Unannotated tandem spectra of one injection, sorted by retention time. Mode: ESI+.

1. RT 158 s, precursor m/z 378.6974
         #        m/z      Abund
================================
         1    129.076      1.000
         2    110.042      0.895
         3    263.125      0.768
         4    136.050      0.524
         5    120.053      0.476
         6     70.030      0.434
         7     84.048      0.377
         8    166.039      0.355
         9    251.135      0.351
        10     86.064      0.335
        11    155.059      0.253
        12    226.103      0.212
        13    211.126      0.206
        14    234.108      0.204

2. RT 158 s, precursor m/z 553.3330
         #        m/z      Abund
================================
         1    244.114      1.000
         2    211.126      0.262
         3    147.052      0.227
         4    183.129      0.170
         5    245.117      0.143
         6    553.332      0.099
         7    227.086      0.067
         8     70.030      0.064
         9    169.112      0.040
        10    130.024      0.039
        11    310.201      0.038
        12    212.129      0.038
        13    197.109      0.031

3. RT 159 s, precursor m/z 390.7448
         #        m/z      Abund
================================
         1    244.114      1.000
         2    147.052      0.551
         3    211.126      0.375
         4    183.129      0.295
         5     84.048      0.270
         6     70.030      0.264
         7    129.076      0.251
         8    130.024      0.230
         9    181.113      0.226
        10    341.245      0.216
        11    227.086      0.212
        12    130.060      0.205
        13    169.111      0.180
        14    323.234      0.165

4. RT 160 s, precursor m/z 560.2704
         #        m/z      Abund
================================
         1    245.098      1.000
         2    169.075      0.369
         3    141.077      0.244
         4    120.053      0.137
         5    246.101      0.132
         6    392.174      0.102
         7    560.269      0.100
         8    190.103      0.092
         9    316.155      0.079
        10     70.030      0.074
        11    217.116      0.073
        12    341.172      0.067
        13    244.113      0.053
        14    298.143      0.043

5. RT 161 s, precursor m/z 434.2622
         #        m/z      Abund
================================
         1    244.113      1.000
         2    147.052      0.385
         3    129.075      0.165
         4    216.117      0.149
         5    428.280      0.141
         6    245.116      0.134
         7    315.191      0.127
         8    130.023      0.119
         9    227.086      0.119
        10     70.030      0.112
        11    369.241      0.105
        12    297.180      0.102
        13    169.111      0.100
        14    353.210      0.088

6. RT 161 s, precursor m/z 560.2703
         #        m/z      Abund
================================
         1    245.098      1.000
         2    169.075      0.388
         3    141.077      0.266
         4    120.053      0.147
         5    246.101      0.130
         6    392.175      0.099
         7    560.270      0.094
         8    190.103      0.093
         9     70.030      0.090
        10    316.155      0.084
        11    217.116      0.081
        12    341.172      0.060
        13    244.114      0.054
        14    170.078      0.042

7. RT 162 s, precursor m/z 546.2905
         #        m/z      Abund
================================
         1    233.112      1.000
         2    261.109      0.500
         3    234.115      0.169
         4    376.179      0.167
         5    279.120      0.166
         6    136.050      0.133
         7    143.093      0.129
         8    116.043      0.122
         9     70.030      0.118
        10    262.111      0.090
        11    171.091      0.071
        12    268.152      0.057
        13    377.182      0.045
        14    129.075      0.040

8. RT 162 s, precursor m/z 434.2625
         #        m/z      Abund
================================
         1    129.076      1.000
         2    244.113      0.928
         3    247.096      0.886
         4    302.138      0.540
         5    147.052      0.402
         6    169.075      0.306
         7     70.030      0.294
         8    120.053      0.267
         9    141.077      0.267
        10    248.099      0.234
        11     84.048      0.196
        12    245.115      0.187
        13    311.160      0.174
        14    216.117      0.170

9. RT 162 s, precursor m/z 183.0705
         #        m/z      Abund
================================
         1    183.071      1.000
         2    115.026      0.301
         3    168.046      0.108
         4    142.040      0.085
         5    116.029      0.024
         6    140.024      0.017
         7    156.057      0.016
         8    167.040      0.016
         9    181.054      0.015
        10    141.032      0.012
        11    169.049      0.012
        12    129.043      0.010

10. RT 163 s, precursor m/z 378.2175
         #        m/z      Abund
================================
         1    120.053      1.000
         2    244.150      0.949
         3    155.058      0.674
         4    337.214      0.355
         5    183.129      0.350
         6    147.088      0.252
         7     70.030      0.229
         8    129.076      0.209
         9    304.680      0.203
        10    252.119      0.190
        11    127.060      0.176
        12    365.210      0.170
        13    226.138      0.135
        14    240.155      0.133

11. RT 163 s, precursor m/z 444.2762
         #        m/z      Abund
================================
         1    200.084      1.000
         2    183.056      0.573
         3    166.028      0.336
         4     89.039      0.308
         5    155.058      0.302
         6     86.064      0.297
         7    245.171      0.164
         8    172.086      0.160
         9    197.109      0.146
        10     70.030      0.129
        11    201.087      0.127
        12    127.060      0.126
        13    129.075      0.119
        14    132.075      0.112

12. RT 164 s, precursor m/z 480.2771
         #        m/z      Abund
================================
         1    155.058      1.000
         2    183.129      0.660
         3    337.213      0.497
         4    252.119      0.272
         5    365.209      0.208
         6    240.155      0.195
         7    127.060      0.192
         8    120.053      0.190
         9     86.064      0.189
        10     70.030      0.183
        11    129.076      0.156
        12    211.125      0.133
        13    156.061      0.118
        14    338.216      0.117

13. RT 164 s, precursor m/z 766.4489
         #        m/z      Abund
================================
         1    766.449      1.000
         2    129.076      0.370
         3    399.253      0.319
         4    764.434      0.314
         5    564.313      0.223
         6    197.109      0.194
         7    169.112      0.168
         8    635.352      0.144
         9    268.152      0.141
        10    568.308      0.090
        11    465.241      0.083
        12    536.317      0.083
        13    400.256      0.078
        14    565.316      0.074

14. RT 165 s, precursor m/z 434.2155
         #        m/z      Abund
================================
         1    263.125      1.000
         2    129.076      0.496
         3    110.042      0.461
         4     70.030      0.196
         5    264.128      0.194
         6    434.215      0.183
         7    251.135      0.126
         8    120.053      0.122
         9    226.102      0.114
        10    176.097      0.109
        11    355.152      0.106
        12     84.048      0.103
        13    166.039      0.099
        14    337.141      0.091

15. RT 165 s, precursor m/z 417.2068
         #        m/z      Abund
================================
         1    127.060      1.000
         2    155.058      0.990
         3    211.126      0.734
         4    120.053      0.305
         5    302.158      0.236
         6     70.030      0.143
         7    116.042      0.136
         8    171.054      0.134
         9    156.061      0.098
        10    143.057      0.098
        11     86.028      0.093
        12    166.064      0.081
        13    128.063      0.080
        14    217.116      0.076

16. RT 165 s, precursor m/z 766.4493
         #        m/z      Abund
================================
         1    764.434      1.000
         2    766.448      0.502
         3    155.058      0.330
         4    129.076      0.297
         5    763.447      0.268
         6    226.102      0.224
         7    568.308      0.206
         8    263.125      0.202
         9    268.152      0.176
        10    169.112      0.167
        11    197.109      0.160
        12    171.054      0.158
        13    436.249      0.157
        14    127.060      0.156

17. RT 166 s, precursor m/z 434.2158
         #        m/z      Abund
================================
         1    263.125      1.000
         2    129.076      0.426
         3    110.042      0.403
         4     70.030      0.215
         5    264.128      0.173
         6    120.053      0.152
         7    434.216      0.149
         8    251.135      0.146
         9    355.152      0.118
        10    226.102      0.102
        11    169.075      0.101
        12     84.048      0.098
        13    166.039      0.097
        14    244.113      0.095

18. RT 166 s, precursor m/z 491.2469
         #        m/z      Abund
================================
         1    263.125      1.000
         2    183.128      0.284
         3     70.030      0.253
         4    211.126      0.222
         5    233.112      0.212
         6    201.104      0.194
         7    264.128      0.182
         8    136.050      0.177
         9    116.042      0.138
        10    261.109      0.112
        11    169.112      0.097
        12    197.109      0.085
        13    166.064      0.083
        14    279.120      0.083

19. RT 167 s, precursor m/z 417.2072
         #        m/z      Abund
================================
         1    155.058      1.000
         2    127.060      0.983
         3    211.126      0.809
         4    120.053      0.362
         5     70.030      0.195
         6    116.042      0.152
         7    166.064      0.125
         8    156.060      0.100
         9     86.064      0.097
        10    217.117      0.086
        11    128.063      0.082
        12    199.124      0.081
        13    129.075      0.079
        14    302.142      0.070

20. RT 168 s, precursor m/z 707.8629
         #        m/z      Abund
================================
         1    233.112      1.000
         2    622.808      0.880
         3    623.310      0.667
         4    143.093      0.407
         5    261.109      0.407
         6    147.052      0.384
         7    492.746      0.316
         8    623.810      0.287
         9    357.204      0.223
        10    493.243      0.222
        11    171.091      0.210
        12    496.309      0.196
        13     70.030      0.155
        14    268.152      0.141

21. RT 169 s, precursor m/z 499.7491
         #        m/z      Abund
================================
         1    133.035      1.000
         2    129.076      0.534
         3    229.084      0.307
         4    240.118      0.287
         5     86.064      0.281
         6    183.129      0.257
         7    369.169      0.236
         8    120.053      0.230
         9    201.087      0.207
        10    263.125      0.207
        11    157.074      0.197
        12    211.126      0.178
        13     70.030      0.176
        14    217.115      0.147

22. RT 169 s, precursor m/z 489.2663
         #        m/z      Abund
================================
         1    245.113      1.000
         2    120.053      0.241
         3    229.138      0.236
         4    246.116      0.194
         5    183.128      0.184
         6    136.050      0.178
         7    217.116      0.171
         8     70.030      0.159
         9    233.112      0.140
        10    244.113      0.112
        11    129.076      0.109
        12    116.042      0.107
        13    211.126      0.106
        14    147.052      0.092

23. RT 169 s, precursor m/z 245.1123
         #        m/z      Abund
================================
         1    154.050      1.000
         2    120.053      0.546
         3    172.090      0.186
         4     70.030      0.155
         5    153.042      0.141
         6    245.113      0.091
         7    217.116      0.089
         8    103.024      0.068
         9    155.053      0.064
        10     98.029      0.057
        11    148.051      0.042
        12    131.023      0.039
        13    121.057      0.035
        14    126.051      0.033

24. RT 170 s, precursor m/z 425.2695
         #        m/z      Abund
================================
         1    211.126      1.000
         2    169.111      0.933
         3    183.128      0.825
         4    197.109      0.487
         5     70.030      0.256
         6    116.042      0.236
         7    310.200      0.158
         8     86.064      0.146
         9    215.121      0.134
        10    212.129      0.120
        11    120.053      0.108
        12    170.115      0.103
        13    184.132      0.097
        14    312.180      0.082

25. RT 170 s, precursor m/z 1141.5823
         #        m/z      Abund
================================
         1   1141.582      1.000
         2    698.337      0.344
         3    444.241      0.293
         4    699.343      0.108
         5    585.252      0.097
         6    229.138      0.095
         7    670.343      0.090
         8    314.160      0.071
         9    445.243      0.071
        10   1009.527      0.071
        11    633.361      0.070
        12    680.327      0.045
        13   1138.586      0.043
        14   1124.555      0.040

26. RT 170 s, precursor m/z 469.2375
         #        m/z      Abund
================================
         1    263.125      1.000
         2    183.128      0.619
         3    425.197      0.616
         4    302.158      0.459
         5    199.124      0.440
         6    244.114      0.430
         7    110.042      0.422
         8     70.030      0.411
         9    154.099      0.378
        10    129.076      0.334
        11    211.125      0.312
        12    469.238      0.236
        13    407.186      0.228
        14    147.052      0.227

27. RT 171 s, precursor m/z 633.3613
         #        m/z      Abund
================================
         1    211.126      1.000
         2    183.128      0.904
         3    633.360      0.777
         4    292.117      0.722
         5    293.102      0.645
         6    339.193      0.585
         7    310.128      0.552
         8    520.274      0.474
         9    452.282      0.238
        10    242.134      0.225
        11     86.064      0.198
        12    247.092      0.166
        13    324.218      0.164
        14    521.277      0.152

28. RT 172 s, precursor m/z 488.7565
         #        m/z      Abund
================================
         1    229.138      1.000
         2    136.050      0.182
         3    235.128      0.143
         4    244.114      0.130
         5     70.030      0.080
         6    230.141      0.077
         7    147.052      0.048
         8    197.109      0.044

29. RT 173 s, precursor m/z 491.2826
         #        m/z      Abund
================================
         1    229.138      1.000
         2    129.076      0.805
         3    136.050      0.799
         4    116.042      0.752
         5    244.113      0.632
         6     70.030      0.576
         7     84.048      0.375
         8    227.086      0.375
         9    147.052      0.359
        10    169.111      0.353
        11    245.113      0.336
        12    226.138      0.318
        13    120.053      0.303
        14    217.115      0.255

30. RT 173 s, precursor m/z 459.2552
         #        m/z      Abund
================================
         1    263.125      1.000
         2    360.183      0.638
         3    169.111      0.383
         4     70.030      0.270
         5    197.109      0.216
         6    264.128      0.188
         7    361.187      0.151
         8    155.058      0.124
         9    183.129      0.114
        10    120.053      0.103
        11     86.064      0.101
        12    348.180      0.096
        13    129.075      0.095
        14    126.028      0.092

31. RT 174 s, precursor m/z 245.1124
         #        m/z      Abund
================================
         1    154.050      1.000
         2    120.053      0.867
         3     98.029      0.213
         4    172.090      0.183
         5     70.030      0.146
         6    153.042      0.127
         7    245.113      0.097
         8    103.024      0.088
         9    217.115      0.072
        10    155.053      0.063
        11    121.056      0.061
        12    126.052      0.039
        13    125.044      0.031

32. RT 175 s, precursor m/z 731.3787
         #        m/z      Abund
================================
         1    731.379      1.000
         2    227.085      0.568
         3    116.042      0.373
         4    389.179      0.314
         5    129.076      0.290
         6    673.845      0.247
         7    674.347      0.236
         8    226.138      0.213
         9    240.118      0.196
        10    326.162      0.189
        11    633.312      0.185
        12    169.112      0.185
        13    245.105      0.164
        14    441.230      0.156

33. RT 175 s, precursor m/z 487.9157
         #        m/z      Abund
================================
         1    245.113      1.000
         2    246.116      0.165
         3    169.111      0.158
         4    116.042      0.128
         5    120.053      0.115
         6    428.255      0.108
         7    197.109      0.100
         8    217.116      0.081
         9    263.125      0.077
        10     70.030      0.075
        11    227.086      0.061
        12    129.076      0.061
        13    226.138      0.060
        14    136.050      0.037

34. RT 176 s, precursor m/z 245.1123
         #        m/z      Abund
================================
         1    154.050      1.000
         2    120.053      0.840
         3     98.029      0.223
         4    172.090      0.172
         5     70.030      0.137
         6    153.042      0.128
         7    245.113      0.096
         8    103.024      0.087
         9    217.115      0.076
        10    155.053      0.060
        11    121.056      0.056
        12    126.051      0.037
        13    131.023      0.031

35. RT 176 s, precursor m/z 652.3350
         #        m/z      Abund
================================
         1    279.121      1.000
         2    211.126      0.344
         3    183.128      0.239
         4    136.050      0.190
         5    652.334      0.189
         6    280.124      0.186
         7    233.112      0.130
         8    374.199      0.129
         9    442.192      0.126
        10    261.109      0.098
        11     70.030      0.075
        12    212.129      0.051
        13    539.247      0.045
        14    443.195      0.036

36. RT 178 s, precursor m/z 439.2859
         #        m/z      Abund
================================
         1    229.138      1.000
         2    326.197      0.698
         3    183.128      0.583
         4    211.126      0.436
         5     70.030      0.211
         6    230.141      0.143
         7     86.064      0.130
         8    327.200      0.128
         9    126.028      0.098
        10     98.029      0.092
        11    184.132      0.074
        12    212.129      0.056
        13    116.042      0.053
        14    195.093      0.041

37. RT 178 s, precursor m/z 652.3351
         #        m/z      Abund
================================
         1    279.121      1.000
         2    211.126      0.407
         3    183.129      0.302
         4    136.050      0.265
         5    652.334      0.171
         6    280.124      0.162
         7    233.111      0.143
         8    261.108      0.126
         9    374.199      0.121
        10     70.030      0.119
        11    442.192      0.098
        12    212.128      0.070
        13    229.137      0.061
        14    155.058      0.059

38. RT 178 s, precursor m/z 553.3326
         #        m/z      Abund
================================
         1    326.197      1.000
         2    229.138      0.792
         3    200.120      0.243
         4    327.200      0.222
         5    230.141      0.122
         6    228.117      0.064
         7     70.030      0.062
         8    126.028      0.043
         9    155.094      0.041
        10    183.092      0.039
        11     86.064      0.037
        12    195.093      0.036
        13    201.122      0.035

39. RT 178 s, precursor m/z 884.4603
         #        m/z      Abund
================================
         1    884.460      1.000
         2    710.356      0.284
         3    516.282      0.279
         4    229.084      0.190
         5    597.269      0.161
         6    244.113      0.147
         7    711.359      0.134
         8    439.286      0.134
         9    189.067      0.118
        10    342.175      0.116
        11    171.055      0.113
        12    155.058      0.099
        13    521.269      0.083
        14    882.468      0.083

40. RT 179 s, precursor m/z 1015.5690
         #        m/z      Abund
================================
         1   1015.568      1.000
         2    608.377      0.208
         3    365.211      0.088
         4   1012.534      0.082
         5    640.368      0.074
         6    772.406      0.072
         7    337.213      0.069
         8    609.378      0.061
         9   1013.539      0.059
        10    439.286      0.057
        11    244.150      0.052
        12    755.447      0.037
        13    744.410      0.032
        14    229.138      0.032

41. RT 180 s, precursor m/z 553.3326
         #        m/z      Abund
================================
         1    326.197      1.000
         2    229.138      0.788
         3    327.200      0.211
         4    200.120      0.207
         5    230.141      0.119
         6     70.030      0.087
         7    247.096      0.074
         8    228.117      0.065
         9    183.129      0.062
        10    211.126      0.060
        11     86.064      0.054
        12    136.050      0.051
        13    129.076      0.050
        14    195.093      0.046

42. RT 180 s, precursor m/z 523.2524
         #        m/z      Abund
================================
         1    217.116      1.000
         2    136.050      0.992
         3    233.112      0.814
         4    261.109      0.789
         5    120.053      0.552
         6    245.112      0.528
         7    263.124      0.463
         8    215.121      0.460
         9     70.030      0.323
        10    116.042      0.314
        11    211.126      0.286
        12    183.128      0.260
        13    408.185      0.248
        14    155.058      0.207

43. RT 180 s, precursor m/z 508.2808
         #        m/z      Abund
================================
         1    229.138      1.000
         2    136.050      0.310
         3    230.141      0.197
         4    244.150      0.144
         5    337.214      0.127
         6    249.144      0.118
         7     70.030      0.115
         8    217.116      0.112
         9    183.129      0.099
        10    365.210      0.078
        11    155.058      0.065
        12    233.111      0.058
        13    261.109      0.053
        14    120.053      0.051

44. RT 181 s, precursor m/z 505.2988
         #        m/z      Abund
================================
         1    229.138      1.000
         2    136.050      0.432
         3     70.030      0.146
         4    230.141      0.140
         5    183.128      0.128
         6    249.144      0.127
         7    155.058      0.106
         8    244.150      0.097
         9    337.213      0.088
        10    217.116      0.081
        11     86.064      0.068
        12    120.053      0.052
        13    365.209      0.043
        14    252.119      0.040

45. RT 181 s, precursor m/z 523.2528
         #        m/z      Abund
================================
         1    136.050      1.000
         2    217.115      0.932
         3    233.112      0.782
         4    261.109      0.729
         5    120.053      0.567
         6    245.112      0.547
         7    263.125      0.465
         8    116.042      0.323
         9     70.030      0.313
        10    155.058      0.219
        11    183.128      0.212
        12    215.121      0.208
        13    408.186      0.181
        14    360.182      0.167

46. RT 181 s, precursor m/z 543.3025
         #        m/z      Abund
================================
         1    314.196      1.000
         2    263.125      0.746
         3    206.099      0.703
         4    217.116      0.495
         5    136.050      0.461
         6    337.213      0.449
         7    261.109      0.419
         8    233.112      0.340
         9    543.303      0.329
        10     70.030      0.305
        11    155.058      0.304
        12    120.053      0.296
        13    365.210      0.276
        14    244.150      0.255

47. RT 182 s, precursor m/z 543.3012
         #        m/z      Abund
================================
         1    263.125      1.000
         2    314.196      0.883
         3    206.099      0.557
         4    217.116      0.472
         5    136.050      0.458
         6    337.214      0.399
         7    261.109      0.392
         8     70.030      0.381
         9    169.112      0.328
        10    233.112      0.322
        11    120.053      0.301
        12    155.058      0.266
        13    543.303      0.264
        14    245.113      0.256

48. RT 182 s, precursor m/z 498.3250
         #        m/z      Abund
================================
         1    155.058      1.000
         2    127.060      0.445
         3    268.151      0.314
         4    240.154      0.219
         5    339.229      0.102
         6    156.061      0.098
         7    183.128      0.080
         8    367.224      0.057
         9     70.030      0.053
        10     86.064      0.052
        11    269.154      0.052
        12    229.138      0.049
        13    231.153      0.047
        14    211.126      0.042

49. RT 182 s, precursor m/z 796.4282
         #        m/z      Abund
================================
         1    520.273      1.000
         2    339.193      0.586
         3    310.128      0.502
         4    292.116      0.425
         5    183.128      0.402
         6    293.102      0.353
         7    521.277      0.330
         8    211.126      0.288
         9    249.145      0.158
        10    277.141      0.141
        11    340.195      0.121
        12    254.135      0.103
        13    374.200      0.095
        14    242.134      0.095

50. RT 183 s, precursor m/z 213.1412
         #        m/z      Abund
================================
         1    182.063      1.000
         2    140.118      0.603
         3    211.106      0.300
         4    138.102      0.297
         5    114.063      0.293
         6    154.048      0.241
         7     70.030      0.222
         8     72.045      0.220
         9    113.006      0.185
        10    167.039      0.180
        11    100.045      0.172
        12    185.051      0.146
        13     98.031      0.118
        14     72.009      0.117

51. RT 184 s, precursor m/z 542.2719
         #        m/z      Abund
================================
         1    263.124      1.000
         2    169.111      0.329
         3    206.099      0.284
         4     70.030      0.249
         5    136.050      0.231
         6    217.116      0.202
         7    314.196      0.189
         8    197.109      0.182
         9    264.128      0.170
        10    120.053      0.164
        11    226.138      0.160
        12    129.076      0.157
        13    337.214      0.143
        14    244.150      0.133

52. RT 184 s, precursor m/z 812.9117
         #        m/z      Abund
================================
         1    263.125      1.000
         2    812.911      0.896
         3    264.128      0.159
         4    166.064      0.124
         5    681.843      0.123
         6    326.160      0.103
         7    682.345      0.093
         8    169.111      0.091
         9    405.174      0.084
        10    244.114      0.082
        11    341.173      0.080
        12    588.303      0.075
        13    197.110      0.070
        14    780.910      0.066

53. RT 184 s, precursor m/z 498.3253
         #        m/z      Abund
================================
         1    155.058      1.000
         2    127.060      0.448
         3    268.151      0.257
         4    240.154      0.183
         5    183.129      0.169
         6    229.138      0.166
         7     70.030      0.139
         8    211.126      0.127
         9    136.050      0.099
        10     86.064      0.089
        11    156.060      0.074
        12    339.229      0.072
        13    120.054      0.069
        14    169.111      0.065

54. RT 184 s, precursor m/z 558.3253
         #        m/z      Abund
================================
         1    263.125      1.000
         2    360.183      0.978
         3    206.099      0.842
         4    229.138      0.395
         5    361.186      0.238
         6    264.128      0.196
         7    183.128      0.170
         8     70.030      0.163
         9    136.050      0.140
        10    305.174      0.116
        11    211.125      0.100
        12    230.141      0.084
        13    327.200      0.081
        14    217.115      0.080

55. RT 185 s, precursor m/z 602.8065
         #        m/z      Abund
================================
         1    136.050      1.000
         2    159.090      0.534
         3    217.115      0.498
         4    183.129      0.417
         5    187.087      0.392
         6    489.267      0.374
         7    337.214      0.365
         8    211.126      0.326
         9    227.085      0.322
        10    116.042      0.309
        11    245.113      0.300
        12    244.150      0.294
        13    365.211      0.291
        14    263.125      0.267

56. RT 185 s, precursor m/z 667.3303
         #        m/z      Abund
================================
         1    227.086      1.000
         2    116.042      0.859
         3    217.116      0.828
         4    233.079      0.566
         5    226.138      0.518
         6    245.111      0.460
         7    185.071      0.344
         8    537.285      0.294
         9    226.101      0.283
        10     70.030      0.272
        11    167.060      0.235
        12    537.787      0.227
        13    261.076      0.220
        14    326.161      0.193

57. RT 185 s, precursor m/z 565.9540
         #        m/z      Abund
================================
         1    263.124      1.000
         2    169.111      0.258
         3     70.030      0.233
         4    264.128      0.183
         5    206.099      0.181
         6    197.109      0.171
         7    154.099      0.155
         8    229.138      0.143
         9    136.050      0.141
        10    120.053      0.137
        11    296.184      0.134
        12    326.161      0.125
        13    207.102      0.125
        14    226.139      0.115

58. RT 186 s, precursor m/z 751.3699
         #        m/z      Abund
================================
         1    489.231      1.000
         2    263.125      0.932
         3    751.369      0.915
         4    326.161      0.642
         5    261.109      0.549
         6    360.184      0.375
         7    233.112      0.358
         8    166.064      0.317
         9    197.109      0.315
        10    490.234      0.306
        11    169.112      0.283
        12    461.234      0.237
        13    136.049      0.199
        14    209.074      0.190

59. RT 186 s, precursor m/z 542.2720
         #        m/z      Abund
================================
         1    263.124      1.000
         2    169.111      0.380
         3     70.030      0.293
         4    215.120      0.290
         5    183.128      0.245
         6    120.053      0.245
         7    129.075      0.243
         8    136.050      0.226
         9    197.109      0.223
        10    211.126      0.220
        11    217.116      0.208
        12    226.138      0.201
        13    245.112      0.166
        14    206.098      0.163

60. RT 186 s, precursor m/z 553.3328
         #        m/z      Abund
================================
         1    229.138      1.000
         2    326.197      0.991
         3    263.125      0.272
         4    360.183      0.211
         5    327.199      0.194
         6    200.119      0.184
         7    200.083      0.180
         8     70.030      0.156
         9    230.141      0.131
        10    183.128      0.129
        11     86.064      0.117
        12    136.049      0.111
        13    120.053      0.092
        14    211.125      0.085

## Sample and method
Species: Staphylococcus sp.
Instrument: impact HD
Medium: TSB
Extract: SPE HLB, 100% MeOH elution
Material: culture extract of skin isolate
Setting: human skin isolate
Dataset: Human Skin Microbiome Isolates
